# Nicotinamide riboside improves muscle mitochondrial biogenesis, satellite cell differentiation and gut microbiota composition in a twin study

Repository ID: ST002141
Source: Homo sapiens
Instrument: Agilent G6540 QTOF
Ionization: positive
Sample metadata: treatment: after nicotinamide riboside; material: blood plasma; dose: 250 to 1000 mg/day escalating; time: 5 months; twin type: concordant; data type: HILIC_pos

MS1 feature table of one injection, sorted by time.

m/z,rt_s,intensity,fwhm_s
222.113,309,1.1e3,27
228.022,309,9.8e2,4
217.993,309,7.0e2,4
431.984,309,4.9e2,5
359.125,310,1.2e3,5
237.170,310,9.4e2,10
469.393,310,5.0e2,45
59.060,310,4.6e2,28
409.370,310,4.4e2,3
168.063,311,1.5e3,2
136.044,311,1.3e3,3
239.150,311,7.9e2,14
180.007,311,6.2e2,2
195.187,311,4.6e2,4
190.119,312,1.5e3,2
173.079,312,1.4e3,8
428.382,312,4.5e2,5
213.142,312,3.7e2,5
284.911,312,6.5e2,5
150.111,312,4.7e2,15
156.949,312,4.4e2,23
239.148,313,7.2e2,9
537.536,313,5.1e2,12
362.927,313,4.4e2,8
226.161,313,9.5e2,7
527.435,313,7.4e2,50
708.503,313,4.5e2,3
215.139,314,9.6e2,17
284.909,314,5.4e2,14
145.986,314,5.2e2,10
381.341,314,4.1e2,8
322.287,315,5.6e2,10
384.349,315,4.7e2,8
195.185,315,4.6e2,11
276.195,315,4.1e2,8
209.138,315,4.9e2,15
244.188,315,4.8e2,4
557.444,315,3.8e2,39
205.066,316,1.0e3,3
339.345,316,5.9e2,9
377.326,316,5.9e2,23
438.379,316,2.3e3,161
138.057,316,6.8e2,9
265.120,316,5.6e2,8
497.424,316,5.2e2,34
311.314,316,4.3e2,7
559.517,317,6.0e2,5
134.965,317,4.3e2,12
148.096,317,3.8e2,6
158.093,318,4.6e2,16
407.333,318,4.5e2,10
289.071,318,4.5e2,5
333.299,318,4.3e2,22
140.069,318,1.6e3,6
90.935,318,4.3e2,12
127.087,319,3.8e2,12
416.145,319,1.2e3,6
225.131,319,7.3e2,24
432.121,319,5.8e2,7
123.043,320,2.0e3,4
359.125,320,1.7e3,17
501.198,320,1.6e3,10
119.049,320,1.0e3,3
599.235,320,8.2e2,7
251.185,320,7.7e2,20
472.171,320,6.6e2,10
196.126,320,5.5e2,26
513.418,320,4.9e2,16
315.085,320,4.6e2,4
109.076,320,4.6e2,16
362.020,320,4.2e2,3
171.149,320,4.0e2,2
478.225,320,3.8e2,3
572.234,320,3.8e2,4
376.300,321,1.2e3,6
457.161,321,4.2e2,9
155.118,321,4.1e2,12
288.087,321,4.7e2,10
395.356,322,7.5e2,26
453.397,322,6.8e2,13
217.105,322,6.2e2,4
211.069,323,8.3e2,3
281.193,323,5.7e2,3
155.079,323,5.5e2,4
82.945,323,5.3e2,13
256.175,323,5.2e2,13
322.282,323,4.6e2,7
156.113,323,3.8e2,12
276.145,323,2.2e3,3
105.042,323,1.3e3,20
212.146,323,1.0e3,11
250.179,323,9.8e2,5
386.125,323,9.0e2,21
450.319,323,5.3e2,28
615.486,323,4.3e2,32
414.270,324,7.6e2,11
105.074,324,5.6e2,17
141.067,324,5.1e2,3
267.177,324,5.0e2,10
569.382,324,4.9e2,9
362.329,324,4.0e2,12
679.510,324,3.7e2,19
685.436,325,9.9e2,23
394.164,325,4.9e2,14
309.227,325,4.9e2,14
390.105,325,4.8e2,11
289.072,325,4.8e2,7
413.267,326,1.7e3,20
142.097,326,7.2e2,7
227.175,326,6.7e2,26
377.325,326,6.6e2,35
209.140,326,4.8e2,6
406.330,326,1.1e3,23
129.102,326,9.4e2,12
334.137,326,6.2e2,16
125.071,326,4.0e2,8
457.162,326,3.9e2,8
56.049,327,9.2e2,7
474.187,327,5.2e2,11
199.128,327,1.1e3,5
367.143,327,9.3e2,10
686.440,327,6.9e2,9
407.077,327,6.1e2,7
336.314,327,5.5e2,6
148.042,327,5.4e2,2
65.019,327,4.7e2,18
265.023,327,4.1e2,9
865.498,327,3.8e2,17
150.113,328,8.2e2,6
502.200,328,5.9e2,18
244.080,328,5.5e2,13
202.069,328,5.0e2,7
152.072,329,6.9e2,4
295.211,329,6.5e2,10
163.061,329,5.0e2,12
59.061,329,4.9e2,4
322.288,329,4.9e2,6
187.079,329,4.4e2,6
391.102,329,1.6e3,10
330.098,329,8.4e2,6
195.075,329,7.3e2,4
72.080,329,6.0e2,8
288.088,329,4.9e2,11
221.026,330,1.6e3,13
80.948,330,1.5e3,31
145.098,330,9.4e2,3
157.133,330,4.4e2,27
111.055,330,4.4e2,19
184.144,330,4.3e2,5
204.118,330,3.8e2,6
128.082,330,4.0e2,4
199.101,331,7.6e2,3
376.299,331,7.6e2,4
198.160,331,7.5e2,9
180.087,332,1.9e3,13
413.084,332,1.7e3,14
412.087,332,6.2e2,7
212.174,332,5.7e2,11
256.177,332,4.4e2,3
388.352,332,4.3e2,6
114.067,332,6.5e2,7
513.417,332,3.7e2,12
229.106,333,3.8e2,4
212.149,334,7.7e2,9
395.361,334,4.9e2,4
316.323,334,4.4e2,8
143.081,334,2.0e3,4
432.122,334,6.6e2,4
158.092,334,4.9e2,5
266.222,334,4.2e2,24
173.129,335,4.4e2,11
256.174,335,4.3e2,4
237.232,335,4.1e2,16
295.000,335,2.2e3,3
316.982,335,2.0e3,4
545.030,335,1.8e3,2
148.004,335,1.6e3,3
540.444,335,8.0e2,9
143.048,335,7.6e2,2
208.134,335,7.6e2,15
227.174,335,6.9e2,9
189.088,335,4.6e2,10
383.394,335,4.5e2,5
670.274,335,4.4e2,2
441.997,336,1.9e3,3
123.055,336,4.3e2,15
272.233,336,4.2e2,10
185.959,336,3.8e2,4
212.103,337,1.8e3,2
435.321,337,6.0e2,14
145.097,337,5.2e2,9
237.973,337,3.9e2,2
428.381,337,3.9e2,5
145.076,337,6.6e2,4
187.057,337,4.2e2,14
127.087,337,4.1e2,4
392.288,338,5.2e2,6
230.096,338,2.1e3,2
497.422,338,5.5e2,4
708.498,338,4.6e2,5
322.285,338,4.6e2,10
360.321,339,4.8e2,8
158.964,340,1.5e3,7
125.032,340,4.6e2,5
196.124,340,4.4e2,5
199.130,340,2.1e3,6
90.976,340,1.5e3,4
362.926,340,1.5e3,2
294.939,340,1.4e3,3
233.064,340,1.2e3,3
250.178,340,1.1e3,4
144.063,340,9.6e2,2
173.079,340,8.5e2,7
216.922,340,7.5e2,5
566.886,340,5.6e2,2
571.460,340,5.4e2,32
239.150,341,9.2e2,22
414.269,341,7.0e2,2
600.468,341,5.7e2,16
284.910,341,5.3e2,4
361.019,341,5.0e2,8
212.173,341,4.6e2,12
90.055,341,1.1e3,3
80.948,341,6.6e2,5
209.137,341,5.5e2,6
169.097,341,4.0e2,10
179.127,341,3.8e2,8
436.334,341,3.8e2,4
469.393,341,3.7e2,31
130.159,342,2.0e3,30
203.102,342,8.4e2,3
157.133,342,5.6e2,13
134.966,342,4.4e2,11
231.145,343,1.9e3,2
391.282,343,1.3e3,6
160.097,343,4.9e2,18
460.111,343,4.4e2,7
56.049,343,9.3e2,6
658.508,343,6.3e2,18
196.127,343,5.0e2,9
239.149,344,8.2e2,13
784.526,345,8.3e2,5
256.175,345,5.5e2,12
309.227,345,5.2e2,6
615.486,345,4.9e2,10
103.050,345,4.8e2,5
57.034,345,4.3e2,5
350.326,345,1.2e3,135
227.174,345,8.9e2,10
438.127,345,5.6e2,2
308.295,346,1.0e3,10
227.169,346,8.5e2,6
364.338,346,7.7e2,5
339.037,346,6.0e2,10
212.147,346,5.2e2,7
143.155,346,4.0e2,16
148.097,346,7.7e2,7
114.066,346,6.6e2,2
196.147,346,4.3e2,8
408.368,347,1.4e3,62
223.154,347,7.6e2,12
193.144,347,6.5e2,9
249.156,347,6.4e2,2
392.286,347,5.9e2,6
259.093,348,7.8e2,3
317.056,348,7.4e2,10
214.254,348,5.1e2,4
210.161,348,3.8e2,6
282.280,349,4.3e2,18
180.087,350,1.6e3,6
168.123,350,9.4e2,32
199.128,350,6.5e2,13
453.397,350,4.7e2,17
702.537,350,4.2e2,5
538.533,350,4.1e2,5
132.101,351,1.6e3,3
189.088,351,7.1e2,5
138.058,351,6.1e2,9
134.018,351,5.3e2,2
162.075,351,4.7e2,4
161.092,351,1.2e3,2
150.113,351,6.9e2,31
251.183,351,6.6e2,10
752.503,351,6.5e2,2
114.055,351,6.4e2,10
116.071,351,6.1e2,5
351.329,351,5.3e2,18
195.186,351,4.9e2,29
309.226,351,4.1e2,4
79.989,351,3.8e2,10
244.191,352,8.0e2,24
158.154,352,6.2e2,14
215.102,352,5.0e2,4
203.065,352,5.5e2,6
363.310,352,5.1e2,13
428.337,352,5.1e2,15
237.232,352,4.5e2,12
537.535,353,9.7e2,33
124.039,353,4.3e2,10
381.343,353,3.9e2,6
173.030,354,1.2e3,3
226.160,354,7.8e2,3
225.133,354,5.6e2,5
111.055,354,5.2e2,15
325.202,354,4.2e2,4
210.158,354,4.0e2,5
281.197,354,4.2e2,6
310.311,355,1.8e3,40
156.113,355,4.8e2,6
188.103,355,4.6e2,3
257.222,355,4.1e2,6
114.091,355,4.0e2,7
247.093,356,9.3e2,2
212.144,356,8.0e2,14
147.113,356,7.7e2,5
103.050,356,5.2e2,7
279.160,356,4.9e2,12
123.055,356,4.7e2,7
392.288,357,6.3e2,8
436.343,357,5.9e2,27
261.145,357,5.9e2,2
155.082,357,5.6e2,13
628.499,357,4.9e2,16
234.222,357,3.7e2,16
144.102,357,5.7e2,7
644.497,357,4.3e2,10
497.422,357,3.9e2,7
708.503,358,6.2e2,26
237.235,358,4.6e2,7
171.076,359,1.5e3,7
272.233,359,7.1e2,4
211.143,359,5.0e2,7
707.491,359,4.8e2,34
416.146,359,4.3e2,15
59.060,359,3.8e2,5
56.049,359,2.0e3,2
164.030,359,1.6e3,3
336.318,359,6.9e2,21
136.111,359,5.3e2,22
146.082,359,4.9e2,10
312.326,359,4.7e2,18
453.398,359,4.6e2,15
226.159,360,7.5e2,47
311.314,360,6.9e2,15
156.113,360,5.9e2,7
251.187,360,5.8e2,4
708.510,360,4.5e2,9
181.133,360,3.9e2,13
189.123,360,1.2e3,3
158.153,360,6.2e2,4
436.336,360,5.5e2,4
428.385,360,4.9e2,6
203.112,361,9.6e2,10
182.984,361,3.8e2,15
157.170,362,1.6e3,18
197.090,362,1.4e3,3
316.320,362,4.9e2,21
114.056,362,7.7e2,4
213.141,362,5.7e2,11
195.147,362,4.8e2,5
378.323,362,4.0e2,9
209.138,363,4.7e2,12
229.199,363,4.7e2,7
142.948,363,4.2e2,9
243.206,363,3.8e2,16
184.071,363,1.1e3,6
364.341,363,8.4e2,43
227.154,363,7.4e2,5
262.128,363,4.8e2,4
169.095,363,4.1e2,4
391.340,363,4.1e2,23
413.266,364,5.8e2,23
565.571,364,5.7e2,5
289.292,364,5.6e2,6
227.174,365,8.0e2,31
134.966,365,4.3e2,7
141.066,365,3.7e2,12
125.986,365,7.7e2,7
127.086,365,4.4e2,9
79.990,365,3.8e2,7
149.023,365,3.7e2,15
210.162,366,7.9e2,5
428.383,366,5.1e2,8
165.112,366,3.8e2,8
198.160,367,1.1e3,18
382.379,367,9.9e2,27
428.336,367,5.1e2,9
557.443,367,4.4e2,18
250.179,367,4.4e2,4
223.216,367,3.9e2,7
181.171,367,3.7e2,7
284.295,367,1.4e3,52
216.968,367,5.9e2,15
367.151,368,1.2e3,2
584.473,368,6.9e2,20
164.091,368,5.3e2,2
111.056,368,5.2e2,9
137.069,368,4.9e2,10
336.319,368,4.2e2,6
497.426,368,3.8e2,15
